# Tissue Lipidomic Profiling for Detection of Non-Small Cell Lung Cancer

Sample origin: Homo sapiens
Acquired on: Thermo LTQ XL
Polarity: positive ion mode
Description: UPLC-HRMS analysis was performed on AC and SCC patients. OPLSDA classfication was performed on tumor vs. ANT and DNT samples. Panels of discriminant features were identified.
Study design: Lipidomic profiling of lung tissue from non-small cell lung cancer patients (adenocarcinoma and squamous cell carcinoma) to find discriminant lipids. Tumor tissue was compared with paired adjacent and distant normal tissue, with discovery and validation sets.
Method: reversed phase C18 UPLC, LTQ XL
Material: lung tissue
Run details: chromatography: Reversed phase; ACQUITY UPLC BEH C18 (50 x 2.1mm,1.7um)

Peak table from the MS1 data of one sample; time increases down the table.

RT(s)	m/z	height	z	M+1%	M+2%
445	676.2926	3.6e4	-	-	-
445	782.7557	3.6e4	-	-	-
445	677.2363	3.5e4	-	-	-
445	636.9616	3.2e4	-	-	-
445	638.5188	2.8e4	-	-	-
445	703.4344	2.8e4	-	-	-
445	786.0544	2.7e4	-	-	-
445	185.3783	2.7e4	-	-	-
445	779.1269	2.7e4	-	-	-
445	707.4069	2.6e4	1	64	-
445	705.6902	2.6e4	1	65	-
445	784.9300	2.4e4	-	-	-
445	874.0726	2.3e4	-	-	-
445	637.7824	2.3e4	-	-	-
445	872.7555	2.3e4	-	-	-
445	787.0617	2.2e4	-	-	-
445	780.1206	2.2e4	-	-	-
445	872.8942	2.0e4	-	-	-
445	871.5795	1.9e4	-	-	-
445	753.8804	1.5e4	-	-	-
445	812.9481	1.4e4	-	-	-
445	754.8260	1.3e4	-	-	-
447	836.7939	6.1e4	-	-	-
447	841.2300	5.7e4	-	-	-
447	876.6428	5.6e4	-	-	-
447	837.7819	5.6e4	-	-	-
447	942.6624	5.3e4	-	-	-
447	682.4356	5.3e4	-	-	-
447	725.7315	5.3e4	-	-	-
447	906.5008	5.2e4	-	-	-
447	724.8399	5.2e4	-	-	-
447	907.7477	5.2e4	-	-	-
447	683.2500	5.1e4	-	-	-
447	836.6763	4.7e4	-	-	-
447	706.5857	4.7e4	-	-	-
447	815.3798	4.7e4	-	-	-
447	661.7505	4.6e4	-	-	-
447	660.9740	4.6e4	-	-	-
447	751.7196	4.6e4	-	-	-
447	752.6611	4.6e4	-	-	-
